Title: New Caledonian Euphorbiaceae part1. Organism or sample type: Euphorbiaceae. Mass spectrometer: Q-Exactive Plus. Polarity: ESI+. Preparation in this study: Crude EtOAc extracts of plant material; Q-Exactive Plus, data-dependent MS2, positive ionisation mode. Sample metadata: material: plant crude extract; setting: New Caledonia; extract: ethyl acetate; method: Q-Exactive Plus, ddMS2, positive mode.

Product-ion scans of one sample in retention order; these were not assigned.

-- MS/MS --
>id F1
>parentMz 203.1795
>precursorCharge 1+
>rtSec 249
81.0704 / 19
84.9601 / 18
93.0704 / 12
95.0859 / 46
105.0701 / 16
107.0859 / 28
109.1014 / 32
119.0855 / 18
121.1012 / 19
123.1167 / 8
133.1011 / 23
147.1167 / 50
161.1323 / 17
203.1792 / 100

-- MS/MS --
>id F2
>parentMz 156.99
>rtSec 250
53.9398 / 4
72.9376 / 4
74.9380 / 30
78.9975 / 7
92.9485 / 9
97.0079 / 17
106.9922 / 41
110.0714 / 4
113.9638 / 4
115.9642 / 100
125.0025 / 54
126.9555 / 5
133.9501 / 3
133.9746 / 22

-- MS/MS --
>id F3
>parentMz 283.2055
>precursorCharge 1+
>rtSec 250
107.0858 / 12
119.0855 / 10
145.1010 / 100
157.1008 / 10
159.1167 / 22
169.1012 / 10
171.1167 / 18
183.1170 / 11
197.1326 / 10
209.1322 / 25
223.1478 / 30
225.1633 / 14
265.1948 / 19
283.2029 / 10

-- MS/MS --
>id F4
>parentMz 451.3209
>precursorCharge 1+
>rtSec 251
63.8881 / 37
107.0858 / 71
109.1014 / 42
119.0856 / 47
121.1013 / 84
133.1012 / 100
135.0804 / 45
137.0960 / 100
147.1167 / 52
149.0961 / 68
159.1167 / 55
161.1324 / 54
173.1323 / 63
187.1480 / 46

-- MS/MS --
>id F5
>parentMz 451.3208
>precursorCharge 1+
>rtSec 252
95.0859 / 38
107.0858 / 65
109.1014 / 38
119.0856 / 42
121.1013 / 79
133.1011 / 95
135.0805 / 46
137.0960 / 100
147.1168 / 50
149.0959 / 56
159.1166 / 55
161.1323 / 52
173.1325 / 54
187.1483 / 38

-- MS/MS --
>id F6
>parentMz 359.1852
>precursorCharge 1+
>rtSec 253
123.0440 / 9
131.0493 / 12
133.0647 / 21
137.0597 / 100
138.0680 / 21
151.0755 / 14
157.0646 / 12
163.0753 / 34
174.0679 / 8
175.0753 / 43
176.0802 / 12
188.0827 / 16
189.0910 / 49
190.0942 / 8

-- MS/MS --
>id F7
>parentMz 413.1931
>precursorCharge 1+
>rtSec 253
64.9655 / 4
81.0703 / 3
123.1170 / 3
139.0728 / 10
159.0416 / 100
160.0450 / 14
245.1145 / 5
397.1608 / 3

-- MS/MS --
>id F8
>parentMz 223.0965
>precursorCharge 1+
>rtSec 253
62.0192 / 13
137.0598 / 72
137.9641 / 6
138.0627 / 7
149.0234 / 100
155.9748 / 40
156.9820 / 12
159.9457 / 6
177.9564 / 23
192.9948 / 15
194.9736 / 12
200.9723 / 6
208.9895 / 9
212.9843 / 8

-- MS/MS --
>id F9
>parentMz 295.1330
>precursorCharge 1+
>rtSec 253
103.0546 / 9
105.0703 / 7
121.0650 / 12
131.0492 / 29
133.0649 / 57
135.0804 / 29
137.0597 / 12
145.0649 / 11
147.0802 / 6
151.0754 / 14
163.0753 / 100
164.0786 / 6
235.1113 / 7
263.1065 / 8

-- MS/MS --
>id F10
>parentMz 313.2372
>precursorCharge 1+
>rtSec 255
63.9713 / 65
67.0548 / 71
69.0704 / 76
81.0703 / 80
93.0703 / 91
95.0858 / 98
97.1015 / 52
107.0857 / 64
109.1015 / 82
119.0857 / 50
121.1015 / 100
133.1010 / 41
137.0959 / 74
139.1117 / 39

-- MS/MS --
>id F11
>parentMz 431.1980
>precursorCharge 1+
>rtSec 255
119.0601 / 2
195.0918 / 11
220.0868 / 100
221.0899 / 8
237.1133 / 22
313.1444 / 47
314.1487 / 7
431.1976 / 82

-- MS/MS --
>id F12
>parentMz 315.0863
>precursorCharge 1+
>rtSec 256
272.0671 / 1
300.0626 / 37
301.0658 / 4
315.0860 / 100

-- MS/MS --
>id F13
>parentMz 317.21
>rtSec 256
83.0493 / 5
97.0651 / 100
107.0858 / 4
109.0650 / 68
123.0806 / 6
133.0645 / 2
147.1172 / 2
253.1945 / 7
271.2056 / 9
299.2003 / 3
301.0653 / 5
302.0686 / 16
317.2120 / 16

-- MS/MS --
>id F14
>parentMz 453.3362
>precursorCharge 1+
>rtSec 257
95.0859 / 74
107.0858 / 97
109.1014 / 87
119.0856 / 80
121.1013 / 91
133.1011 / 89
135.1168 / 61
147.1167 / 100
159.1167 / 85
161.1323 / 75
173.1324 / 98
175.1478 / 67
187.1480 / 79
201.1635 / 62

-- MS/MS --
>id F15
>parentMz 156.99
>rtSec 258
53.9398 / 3
72.9376 / 3
74.9380 / 30
78.9975 / 7
92.9484 / 9
97.0079 / 15
106.9921 / 40
110.0715 / 3
113.9638 / 4
114.9664 / 3
115.9642 / 100
125.0025 / 49
126.9554 / 5
133.9745 / 20

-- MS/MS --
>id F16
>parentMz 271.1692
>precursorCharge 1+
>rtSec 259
57.0341 / 6
67.0548 / 6
79.0547 / 5
81.0704 / 6
117.0699 / 5
135.0804 / 10
159.0803 / 100
160.0834 / 6
173.0958 / 8
185.0957 / 12
211.1113 / 5
215.1430 / 6
253.1580 / 7
271.1689 / 62

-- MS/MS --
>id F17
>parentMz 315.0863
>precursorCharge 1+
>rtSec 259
272.0674 / 1
300.0625 / 38
301.0649 / 2
315.0860 / 100

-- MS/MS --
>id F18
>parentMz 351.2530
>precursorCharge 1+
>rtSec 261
67.0548 / 48
81.0703 / 63
93.0702 / 88
105.0701 / 65
107.0856 / 63
119.0855 / 85
121.1013 / 67
133.1009 / 87
135.1166 / 59
145.1012 / 45
147.1166 / 100
161.1324 / 66
175.1482 / 44
259.2054 / 100

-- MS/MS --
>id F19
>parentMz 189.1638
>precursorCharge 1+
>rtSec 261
69.0705 / 19
81.0702 / 16
83.0859 / 10
93.0702 / 9
95.0858 / 33
105.0702 / 33
107.0856 / 20
109.1016 / 10
119.0856 / 56
121.1012 / 13
133.1011 / 84
147.1166 / 41
161.1325 / 12
189.1636 / 100

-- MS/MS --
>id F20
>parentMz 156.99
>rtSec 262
53.9397 / 4
72.9377 / 3
74.9380 / 30
78.9975 / 7
92.9484 / 11
97.0079 / 18
106.9921 / 41
110.0714 / 3
113.9637 / 3
115.9642 / 100
125.0025 / 56
126.9554 / 5
133.9504 / 3
133.9745 / 20

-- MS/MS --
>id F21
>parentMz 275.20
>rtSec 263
81.0703 / 40
91.0544 / 38
95.0859 / 50
105.0703 / 84
107.0858 / 46
119.0858 / 72
131.0854 / 37
133.1013 / 97
135.0802 / 38
145.1007 / 41
147.1167 / 83
159.1166 / 60
173.1324 / 65
275.2003 / 100

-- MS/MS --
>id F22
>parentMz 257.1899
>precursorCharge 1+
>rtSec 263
64.9573 / 15
95.0858 / 18
107.0858 / 18
121.1012 / 100
135.0806 / 17
145.1011 / 29
157.1008 / 23
159.1169 / 23
173.1324 / 39
183.1161 / 18
199.1480 / 46
213.1629 / 16
239.1788 / 16
257.1898 / 56

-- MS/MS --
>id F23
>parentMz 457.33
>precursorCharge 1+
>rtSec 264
81.0705 / 35
93.0703 / 41
95.0858 / 100
107.0855 / 80
109.1014 / 83
119.0859 / 88
121.1014 / 86
133.1011 / 88
135.1167 / 42
147.1167 / 74
159.1168 / 95
161.1326 / 66
175.1482 / 36
187.1482 / 68

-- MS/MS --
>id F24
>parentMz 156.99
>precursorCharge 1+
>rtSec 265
53.9397 / 3
72.9376 / 3
74.9380 / 29
78.9975 / 6
92.9484 / 10
97.0079 / 14
106.9921 / 34
110.0714 / 3
113.9640 / 3
114.9657 / 2
115.9642 / 100
125.0025 / 45
126.9554 / 4
133.9745 / 21

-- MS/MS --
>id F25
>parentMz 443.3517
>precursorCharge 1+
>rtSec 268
85.0649 / 38
95.0859 / 78
107.0858 / 64
109.1014 / 100
121.1012 / 55
133.1010 / 75
135.1166 / 52
145.1008 / 37
147.1162 / 39
161.1327 / 64
175.1475 / 45
187.1480 / 47
201.1632 / 60
215.1790 / 35

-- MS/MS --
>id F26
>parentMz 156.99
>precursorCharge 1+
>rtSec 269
53.9398 / 3
63.9158 / 3
72.9376 / 4
74.9380 / 30
78.9975 / 6
92.9484 / 10
97.0079 / 13
106.9921 / 35
110.0714 / 3
113.9639 / 3
115.9642 / 100
125.0025 / 45
126.9554 / 5
133.9745 / 19

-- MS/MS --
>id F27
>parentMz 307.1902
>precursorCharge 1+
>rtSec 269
57.0342 / 19
67.0547 / 11
79.0547 / 12
81.0702 / 14
83.0496 / 66
91.0544 / 9
93.0701 / 10
95.0859 / 15
107.0493 / 9
111.0443 / 100
119.0857 / 12
133.1011 / 10
147.0802 / 10
177.1277 / 9

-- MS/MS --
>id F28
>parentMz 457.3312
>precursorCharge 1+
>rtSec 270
63.9536 / 65
85.0654 / 85
95.0859 / 76
107.0858 / 65
109.1013 / 59
119.0857 / 71
121.1013 / 75
133.1012 / 100
145.1012 / 85
147.1167 / 76
159.1167 / 78
173.1324 / 62
187.1479 / 57
203.1429 / 77

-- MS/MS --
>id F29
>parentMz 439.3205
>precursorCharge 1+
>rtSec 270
81.0704 / 66
95.0859 / 100
107.0858 / 91
109.1014 / 88
119.0856 / 90
121.1012 / 84
133.1013 / 99
135.1168 / 71
145.1013 / 67
147.1167 / 70
159.1168 / 68
161.1325 / 80
173.1326 / 66
187.1480 / 61

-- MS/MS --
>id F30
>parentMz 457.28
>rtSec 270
85.0653 / 36
95.0858 / 33
119.0856 / 31
121.1012 / 35
133.1013 / 42
135.1169 / 28
145.1011 / 42
147.1169 / 36
159.1167 / 34
161.1325 / 34
173.1325 / 31
187.1479 / 35
203.1429 / 39
457.2769 / 100

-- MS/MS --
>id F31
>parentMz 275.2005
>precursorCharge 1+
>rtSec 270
63.9176 / 56
67.0548 / 32
81.0703 / 27
91.0547 / 35
95.0859 / 29
105.0701 / 82
107.0860 / 28
119.0858 / 62
133.1012 / 83
145.1007 / 36
147.1169 / 74
159.1168 / 48
161.1321 / 33
275.2006 / 100

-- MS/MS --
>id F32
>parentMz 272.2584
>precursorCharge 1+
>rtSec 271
57.0705 / 16
58.0658 / 35
71.0860 / 9
85.1016 / 5
102.0554 / 2
104.0708 / 60
135.0805 / 1
272.2580 / 100

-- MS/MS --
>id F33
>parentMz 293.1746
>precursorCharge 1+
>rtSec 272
95.0858 / 17
105.0699 / 11
107.0855 / 14
119.0856 / 49
121.1013 / 10
133.1012 / 22
145.1010 / 36
147.1166 / 14
151.1117 / 14
159.1167 / 11
187.1480 / 61
189.1636 / 13
205.1586 / 17
293.1745 / 100

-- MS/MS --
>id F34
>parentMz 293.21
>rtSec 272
93.0704 / 17
95.0859 / 30
105.0700 / 15
107.0855 / 22
119.0856 / 93
133.1010 / 38
145.1011 / 59
147.1165 / 23
151.1115 / 17
159.1165 / 18
163.0751 / 14
187.1480 / 100
189.1633 / 21
205.1582 / 28

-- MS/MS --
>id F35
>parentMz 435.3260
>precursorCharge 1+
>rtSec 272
95.0858 / 100
107.0856 / 82
109.1013 / 81
119.0855 / 91
121.1011 / 48
133.1010 / 54
147.1169 / 49
159.1168 / 63
187.1480 / 53
189.1634 / 52
199.1477 / 52
201.1638 / 78
389.3199 / 68
435.3263 / 68

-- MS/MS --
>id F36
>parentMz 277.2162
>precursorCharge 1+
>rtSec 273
67.0548 / 45
69.0704 / 34
79.0546 / 56
81.0703 / 73
93.0701 / 100
95.0858 / 64
107.0857 / 79
109.1012 / 35
119.0857 / 25
121.1011 / 86
133.1009 / 34
135.1166 / 87
149.1323 / 39
277.2159 / 43

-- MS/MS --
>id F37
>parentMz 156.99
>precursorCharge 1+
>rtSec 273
53.9398 / 3
72.9377 / 3
74.9380 / 31
78.9975 / 6
92.9484 / 10
97.0079 / 11
106.9922 / 30
110.0715 / 3
113.9637 / 2
115.9642 / 100
125.0025 / 41
126.9554 / 3
133.9745 / 21

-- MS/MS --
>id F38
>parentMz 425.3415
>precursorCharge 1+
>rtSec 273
81.0705 / 62
85.0652 / 62
95.0859 / 100
107.0859 / 81
109.1014 / 95
121.1012 / 82
133.1011 / 65
135.1169 / 57
149.1328 / 53
161.1324 / 64
163.1486 / 51
175.1480 / 52
177.1632 / 52
201.1636 / 59

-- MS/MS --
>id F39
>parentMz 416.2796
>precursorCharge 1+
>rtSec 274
69.0704 / 29
83.0495 / 38
86.0968 / 33
95.0858 / 31
119.0857 / 67
138.0912 / 28
159.1169 / 33
166.0864 / 46
185.0958 / 86
187.1117 / 25
199.1118 / 29
227.1431 / 100
267.1740 / 38
380.2589 / 32

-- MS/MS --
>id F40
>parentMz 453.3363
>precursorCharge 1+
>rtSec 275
95.0858 / 100
107.0858 / 88
109.1014 / 81
119.0856 / 91
121.1013 / 87
133.1010 / 75
135.1169 / 65
145.1011 / 64
147.1168 / 61
159.1167 / 71
161.1321 / 65
187.1480 / 62
189.1637 / 73
201.1635 / 84

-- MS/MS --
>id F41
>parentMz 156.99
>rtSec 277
53.9397 / 2
72.9376 / 3
74.9380 / 29
78.9974 / 6
92.9484 / 10
97.0079 / 12
106.9921 / 31
110.0713 / 3
113.9638 / 2
115.9642 / 100
116.9728 / 2
125.0025 / 42
126.9554 / 4
133.9745 / 20

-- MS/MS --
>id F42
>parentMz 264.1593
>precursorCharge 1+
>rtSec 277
57.0705 / 17
63.8901 / 5
63.8939 / 3
81.0339 / 32
82.0373 / 4
93.0337 / 5
95.0494 / 21
111.0442 / 11
123.0441 / 98
124.0471 / 4
149.0231 / 23
166.0497 / 100
167.0531 / 5
264.1591 / 22

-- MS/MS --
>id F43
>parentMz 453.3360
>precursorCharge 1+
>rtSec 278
63.9683 / 47
81.0703 / 44
95.0859 / 65
107.0858 / 51
109.1015 / 68
119.0856 / 54
121.1012 / 70
133.1010 / 77
137.0959 / 100
147.1166 / 50
159.1169 / 55
161.1322 / 50
173.1321 / 48
187.1479 / 44

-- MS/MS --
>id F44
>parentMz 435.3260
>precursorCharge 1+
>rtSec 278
95.0858 / 64
107.0858 / 80
109.1014 / 59
119.0857 / 73
121.1013 / 93
133.1012 / 100
137.0959 / 65
145.1010 / 62
147.1167 / 68
149.0960 / 73
159.1168 / 69
161.1326 / 50
173.1324 / 54
435.3252 / 82

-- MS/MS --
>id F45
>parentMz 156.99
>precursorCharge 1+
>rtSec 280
53.9398 / 2
72.9376 / 2
74.9381 / 30
78.9975 / 6
92.9484 / 11
97.0079 / 13
106.9922 / 33
110.0716 / 3
113.9639 / 2
114.9665 / 2
115.9642 / 100
125.0025 / 43
126.9556 / 3
133.9746 / 21

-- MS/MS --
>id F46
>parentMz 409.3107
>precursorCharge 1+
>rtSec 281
85.0652 / 89
95.0859 / 71
107.0858 / 74
109.1013 / 86
121.1012 / 100
133.1013 / 61
135.1169 / 60
145.1009 / 75
147.1167 / 62
159.1167 / 77
161.1325 / 55
173.1323 / 77
185.1325 / 63
203.1431 / 67

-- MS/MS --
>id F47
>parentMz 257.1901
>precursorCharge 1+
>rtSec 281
95.0858 / 24
109.1016 / 26
121.1013 / 100
131.0856 / 26
145.1013 / 38
157.1013 / 28
159.1170 / 25
173.1324 / 26
183.1165 / 26
197.1326 / 22
199.1482 / 53
239.1797 / 30
240.0971 / 27
257.1896 / 62

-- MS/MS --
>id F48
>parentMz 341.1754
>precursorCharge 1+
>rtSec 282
63.9550 / 17
121.0653 / 12
131.0493 / 11
133.0650 / 56
136.0524 / 9
137.0599 / 100
146.0729 / 7
147.0808 / 13
151.0755 / 91
163.0755 / 19
165.0914 / 21
177.0912 / 78
189.0916 / 8
326.1519 / 21

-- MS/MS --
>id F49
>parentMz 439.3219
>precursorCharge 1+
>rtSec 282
85.0654 / 35
95.0860 / 42
107.0858 / 35
109.1015 / 39
119.0857 / 24
121.1013 / 40
133.1013 / 39
135.0806 / 64
137.0963 / 100
149.0962 / 47
159.1170 / 32
161.1326 / 33
173.1326 / 29
187.1482 / 28

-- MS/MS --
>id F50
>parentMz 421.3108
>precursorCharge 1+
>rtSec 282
85.0653 / 100
95.0859 / 55
107.0859 / 56
119.0857 / 49
121.1014 / 65
133.1013 / 86
137.0962 / 93
145.1012 / 49
147.1169 / 52
149.0962 / 76
159.1168 / 57
173.1325 / 75
189.1275 / 54
421.3102 / 87

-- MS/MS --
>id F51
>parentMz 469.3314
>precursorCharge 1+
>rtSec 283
64.0034 / 52
81.0705 / 52
95.0861 / 76
107.0860 / 83
109.1013 / 51
119.0856 / 65
121.1014 / 100
133.1014 / 78
135.1169 / 69
145.1014 / 54
147.1173 / 62
159.1171 / 60
161.1325 / 54
173.1327 / 57

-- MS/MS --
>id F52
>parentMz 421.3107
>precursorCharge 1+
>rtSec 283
85.0653 / 100
95.0860 / 61
107.0859 / 60
121.1014 / 72
133.1013 / 100
135.0805 / 60
137.0962 / 96
145.1012 / 59
147.1168 / 58
149.0962 / 94
159.1169 / 79
161.1325 / 58
173.1327 / 72
421.3103 / 83

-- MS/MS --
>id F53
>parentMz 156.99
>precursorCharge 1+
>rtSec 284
53.9398 / 2
72.9377 / 3
74.9381 / 29
78.9975 / 5
92.9485 / 11
97.0080 / 11
106.9922 / 27
110.0714 / 3
113.9639 / 3
114.9655 / 2
115.9643 / 100
125.0026 / 38
126.9555 / 3
133.9746 / 21

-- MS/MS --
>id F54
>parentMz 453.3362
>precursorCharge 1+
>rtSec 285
63.9245 / 54
81.0703 / 66
95.0859 / 99
107.0857 / 73
109.1014 / 91
121.1013 / 100
123.1170 / 52
133.1013 / 83
135.1167 / 56
147.1164 / 85
159.1167 / 78
161.1324 / 80
173.1327 / 64
187.1481 / 61

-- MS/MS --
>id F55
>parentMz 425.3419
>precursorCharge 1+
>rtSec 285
63.9624 / 74
81.0703 / 53
95.0858 / 98
107.0857 / 83
109.1014 / 79
119.0856 / 52
121.1013 / 100
133.1011 / 72
135.1166 / 57
147.1168 / 58
149.1325 / 52
161.1326 / 60
175.1480 / 67
189.1641 / 50

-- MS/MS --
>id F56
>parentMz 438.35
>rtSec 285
81.0703 / 58
95.0859 / 94
107.0858 / 85
109.1014 / 87
119.0856 / 80
121.1012 / 92
133.1011 / 100
135.1169 / 60
137.0960 / 76
147.1167 / 74
159.1169 / 75
161.1323 / 66
173.1324 / 70
187.1479 / 60

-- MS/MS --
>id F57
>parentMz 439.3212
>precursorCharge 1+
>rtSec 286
64.0018 / 46
95.0858 / 72
107.0858 / 51
109.1014 / 60
119.0859 / 48
121.1013 / 56
133.1011 / 66
135.0804 / 72
135.1169 / 41
137.0962 / 100
147.1169 / 42
149.0961 / 46
159.1168 / 44
161.1326 / 40

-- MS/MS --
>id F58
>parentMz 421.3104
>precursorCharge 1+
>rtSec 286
85.0654 / 99
95.0860 / 82
107.0856 / 90
109.1015 / 71
121.1016 / 66
133.1010 / 91
145.1015 / 70
147.1168 / 74
149.0964 / 83
159.1169 / 80
161.1328 / 87
173.1326 / 100
199.1475 / 70
421.3047 / 73

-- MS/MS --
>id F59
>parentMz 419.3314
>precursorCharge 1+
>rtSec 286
81.0704 / 42
95.0859 / 63
107.0857 / 46
109.1015 / 41
119.0857 / 39
121.1013 / 54
133.1012 / 58
135.1168 / 35
147.1165 / 47
159.1166 / 41
173.1319 / 45
175.1482 / 39
199.1486 / 37
419.3307 / 100

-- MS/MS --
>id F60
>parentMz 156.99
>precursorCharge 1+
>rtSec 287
72.9375 / 2
74.9381 / 30
78.9976 / 5
92.9485 / 11
97.0079 / 12
106.9922 / 28
110.0716 / 2
113.9638 / 3
115.9642 / 100
125.0026 / 37
126.9557 / 2
133.9746 / 21

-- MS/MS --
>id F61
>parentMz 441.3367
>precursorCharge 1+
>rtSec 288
85.0652 / 100
95.0859 / 77
107.0858 / 89
109.1014 / 60
121.1013 / 77
133.1011 / 54
135.1168 / 60
145.1011 / 51
147.1167 / 69
159.1170 / 45
161.1324 / 71
173.1326 / 49
175.1482 / 52
187.1481 / 64

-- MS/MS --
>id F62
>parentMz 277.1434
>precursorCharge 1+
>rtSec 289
67.0547 / 7
93.0703 / 8
179.0702 / 10
189.1273 / 16
198.1031 / 9
199.1116 / 100
200.1150 / 10
201.0911 / 38
213.1273 / 43
217.1218 / 19
223.1115 / 22
226.0987 / 23
241.1220 / 74
242.1254 / 8

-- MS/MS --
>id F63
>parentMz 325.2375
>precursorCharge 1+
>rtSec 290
57.0706 / 47
67.0549 / 56
69.0705 / 69
81.0704 / 94
83.0860 / 88
95.0860 / 100
97.0652 / 36
97.1016 / 60
109.1014 / 71
121.1013 / 74
123.1171 / 42
135.1169 / 70
149.1325 / 50
205.1949 / 40

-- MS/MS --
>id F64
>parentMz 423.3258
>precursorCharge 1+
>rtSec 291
85.0653 / 100
95.0859 / 92
107.0858 / 72
109.1014 / 78
119.0856 / 57
121.1013 / 90
133.1012 / 80
135.1169 / 77
147.1167 / 83
159.1168 / 69
161.1325 / 66
173.1325 / 62
175.1479 / 57
203.1430 / 66

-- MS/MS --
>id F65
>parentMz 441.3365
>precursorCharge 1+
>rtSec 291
85.0652 / 91
95.0860 / 88
107.0857 / 61
109.1014 / 100
119.0857 / 57
121.1014 / 93
123.1170 / 60
133.1012 / 78
135.1168 / 86
147.1168 / 74
159.1168 / 56
161.1322 / 60
173.1325 / 56
175.1481 / 81

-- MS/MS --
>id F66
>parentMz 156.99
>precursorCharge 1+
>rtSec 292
72.9377 / 2
74.9381 / 29
78.9975 / 5
92.9485 / 11
97.0080 / 10
106.9922 / 26
110.0716 / 2
113.9639 / 2
115.9643 / 100
116.9718 / 2
125.0026 / 34
126.9553 / 2
133.9746 / 20

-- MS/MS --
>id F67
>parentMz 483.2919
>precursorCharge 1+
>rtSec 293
65.9887 / 11
107.0863 / 3
119.0855 / 5
121.1013 / 3
135.0812 / 3
149.1311 / 3
159.1172 / 3
161.1334 / 3
255.7645 / 3
277.0334 / 3
465.0598 / 3
483.2930 / 100

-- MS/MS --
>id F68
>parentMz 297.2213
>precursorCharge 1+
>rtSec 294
93.0703 / 15
95.0859 / 17
107.0857 / 58
145.1011 / 100
157.1011 / 17
159.1167 / 45
169.1010 / 18
171.1167 / 42
173.1323 / 15
183.1168 / 22
195.1168 / 22
209.1322 / 50
223.1479 / 62
265.1949 / 54

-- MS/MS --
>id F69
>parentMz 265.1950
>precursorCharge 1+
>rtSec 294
107.0858 / 23
133.1011 / 14
145.1011 / 60
157.1011 / 15
159.1167 / 23
169.1010 / 16
171.1167 / 33
183.1167 / 29
195.1167 / 44
209.1323 / 89
210.1385 / 18
223.1480 / 88
237.1634 / 19
265.1949 / 100

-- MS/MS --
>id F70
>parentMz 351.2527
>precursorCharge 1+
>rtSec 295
81.0706 / 49
93.0705 / 88
95.0861 / 47
105.0703 / 55
107.0861 / 69
119.0860 / 67
121.1016 / 57
133.1015 / 85
135.1172 / 72
145.1015 / 84
147.1172 / 87
159.1171 / 45
161.1327 / 62
259.2061 / 100

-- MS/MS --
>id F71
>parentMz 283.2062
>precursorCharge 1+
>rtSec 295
107.0861 / 19
119.0860 / 17
133.1015 / 21
145.1015 / 66
157.1016 / 10
159.1172 / 22
171.1172 / 35
185.1326 / 9
195.1174 / 9
209.1328 / 28
223.1486 / 100
224.1523 / 11
237.1641 / 13
265.1955 / 22

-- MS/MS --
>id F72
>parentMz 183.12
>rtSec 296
63.9565 / 4
102.9489 / 3
113.9643 / 16
114.9489 / 3
118.9679 / 7
131.9748 / 3
132.9594 / 5
155.0861 / 4
155.9752 / 11
168.0938 / 23
169.0984 / 3
177.9569 / 5
181.1015 / 8
183.1175 / 100

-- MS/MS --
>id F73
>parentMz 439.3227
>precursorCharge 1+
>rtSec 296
81.0707 / 58
85.0655 / 62
95.0862 / 89
107.0862 / 78
109.1018 / 83
119.0862 / 71
121.1016 / 79
133.1017 / 100
145.1015 / 61
147.1175 / 68
159.1172 / 74
161.1329 / 57
171.1173 / 62
173.1329 / 72

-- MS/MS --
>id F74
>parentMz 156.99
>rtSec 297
72.9376 / 2
74.9380 / 30
78.9975 / 4
92.9484 / 10
97.0079 / 9
106.9921 / 24
110.0715 / 2
113.9637 / 2
115.9641 / 100
125.0025 / 31
133.9745 / 20
142.0777 / 2

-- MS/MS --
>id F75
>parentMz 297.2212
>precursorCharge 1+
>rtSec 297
81.0704 / 16
93.0702 / 22
95.0857 / 32
107.0857 / 54
109.1013 / 21
145.1010 / 100
159.1166 / 44
169.1006 / 16
171.1166 / 37
183.1166 / 21
195.1167 / 22
209.1322 / 52
223.1478 / 58
265.1945 / 52

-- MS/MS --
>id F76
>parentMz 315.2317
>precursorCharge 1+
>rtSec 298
63.9566 / 19
95.0858 / 14
97.0651 / 17
107.0857 / 17
119.0855 / 19
135.1167 / 100
145.1010 / 67
159.1169 / 12
161.0960 / 11
161.1323 / 24
175.1114 / 12
223.1479 / 11
297.2205 / 25
315.2314 / 54

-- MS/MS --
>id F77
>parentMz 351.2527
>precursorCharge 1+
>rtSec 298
79.0549 / 41
81.0706 / 45
93.0705 / 67
95.0861 / 44
105.0704 / 52
107.0861 / 61
119.0859 / 72
121.1016 / 56
133.1015 / 76
135.1171 / 65
147.1171 / 93
149.1327 / 41
161.1328 / 62
259.2061 / 100

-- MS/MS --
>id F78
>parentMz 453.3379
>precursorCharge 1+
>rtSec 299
64.0935 / 56
81.0707 / 45
95.0862 / 100
107.0862 / 82
109.1018 / 85
119.0861 / 63
121.1017 / 92
133.1016 / 84
135.1173 / 49
137.0968 / 61
147.1174 / 51
159.1171 / 46
161.1335 / 47
187.1490 / 40

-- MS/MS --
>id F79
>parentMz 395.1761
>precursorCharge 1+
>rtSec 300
57.0706 / 3
69.0705 / 3
81.0705 / 2
85.0653 / 4
95.0861 / 4
98.0970 / 100
99.1003 / 4
173.1333 / 3
182.1545 / 18
197.2019 / 17
311.1180 / 57
312.1199 / 6
377.3537 / 7

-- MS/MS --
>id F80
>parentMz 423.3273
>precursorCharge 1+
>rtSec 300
63.9537 / 75
95.0861 / 100
107.0860 / 76
109.1017 / 75
119.0858 / 66
121.1014 / 78
135.1173 / 67
145.1018 / 63
147.1170 / 62
159.1173 / 68
161.1328 / 64
187.1481 / 58
405.3167 / 62
423.3260 / 62

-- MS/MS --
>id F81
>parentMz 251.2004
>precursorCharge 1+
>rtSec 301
67.0548 / 92
79.0547 / 14
81.0703 / 100
93.0703 / 25
95.0858 / 55
107.0856 / 25
109.1013 / 29
121.1012 / 38
123.1170 / 16
135.1168 / 35
145.1013 / 13
149.0960 / 11
149.1322 / 11
163.1115 / 11

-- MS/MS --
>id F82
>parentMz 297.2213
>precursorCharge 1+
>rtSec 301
79.0546 / 16
93.0702 / 20
95.0857 / 23
107.0856 / 54
109.1012 / 23
145.1008 / 100
159.1169 / 42
171.1167 / 35
173.1322 / 17
183.1162 / 21
195.1170 / 25
209.1325 / 56
223.1477 / 49
265.1942 / 49

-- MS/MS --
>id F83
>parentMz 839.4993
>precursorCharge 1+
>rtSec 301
395.2259 / 2
472.2865 / 4
518.2944 / 41
519.2958 / 6
573.3354 / 9
601.3296 / 12
627.3828 / 5
632.3724 / 19
633.3787 / 5
645.3937 / 11
712.4340 / 9
811.5040 / 27
812.5097 / 6
839.4987 / 100

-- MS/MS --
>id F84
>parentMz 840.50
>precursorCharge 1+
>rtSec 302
518.2946 / 60
519.2972 / 20
573.3373 / 13
574.3405 / 8
601.3304 / 16
632.3735 / 28
633.3766 / 16
645.3958 / 15
646.3967 / 9
712.4343 / 11
713.4384 / 7
811.5049 / 26
812.5069 / 23
840.5020 / 100

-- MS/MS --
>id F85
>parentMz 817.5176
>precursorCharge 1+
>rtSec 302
84.0810 / 3
100.1123 / 100
101.1156 / 3
128.1069 / 4
129.0657 / 2
156.1017 / 3
225.1230 / 3
256.1652 / 11
308.1962 / 13
336.1906 / 6
407.2648 / 11
435.2569 / 4

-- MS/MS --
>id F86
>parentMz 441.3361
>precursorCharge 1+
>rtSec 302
63.9588 / 78
81.0703 / 49
95.0860 / 100
107.0858 / 81
109.1015 / 70
119.0856 / 56
121.1012 / 84
133.1015 / 66
135.1168 / 62
147.1165 / 58
159.1169 / 58
161.1325 / 61
173.1323 / 63
175.1482 / 50

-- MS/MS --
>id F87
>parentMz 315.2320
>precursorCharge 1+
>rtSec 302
95.0859 / 10
107.0859 / 18
109.1014 / 11
119.0857 / 16
135.1170 / 10
145.1012 / 100
157.1012 / 10
159.1169 / 19
171.1167 / 16
183.1168 / 10
185.1324 / 18
209.1320 / 20
223.1486 / 18
265.1949 / 16

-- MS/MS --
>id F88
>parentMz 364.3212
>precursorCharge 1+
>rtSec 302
57.0706 / 2
86.0605 / 2
88.0761 / 8
91.0547 / 100
92.0579 / 3
102.0917 / 5
118.0864 / 5
242.2477 / 13
254.2482 / 3
256.2633 / 55
257.2668 / 4
272.2582 / 35
273.2616 / 3
364.3210 / 30

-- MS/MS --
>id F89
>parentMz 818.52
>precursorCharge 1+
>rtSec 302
84.0810 / 2
100.1125 / 100
101.1157 / 7
128.1072 / 4
129.0661 / 3
156.1018 / 3
225.1235 / 2
256.1656 / 11
308.1970 / 12
309.2003 / 2
336.1913 / 6
407.2662 / 10
408.2693 / 3
435.2581 / 3

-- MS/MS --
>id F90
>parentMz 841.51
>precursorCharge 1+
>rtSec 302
518.2952 / 34
519.2986 / 58
520.3011 / 15
574.3406 / 14
602.3336 / 18
628.3848 / 9
632.3735 / 12
633.3787 / 29
634.3794 / 10
646.3962 / 14
713.4368 / 12
812.5080 / 43
813.5098 / 19
841.5063 / 100

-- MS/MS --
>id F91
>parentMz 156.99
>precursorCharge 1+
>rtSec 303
72.9377 / 2
74.9381 / 29
78.9976 / 4
92.9485 / 10
97.0080 / 9
106.9922 / 23
110.0716 / 2
115.9643 / 100
125.0026 / 31
126.9554 / 2
133.9747 / 20
142.0778 / 2
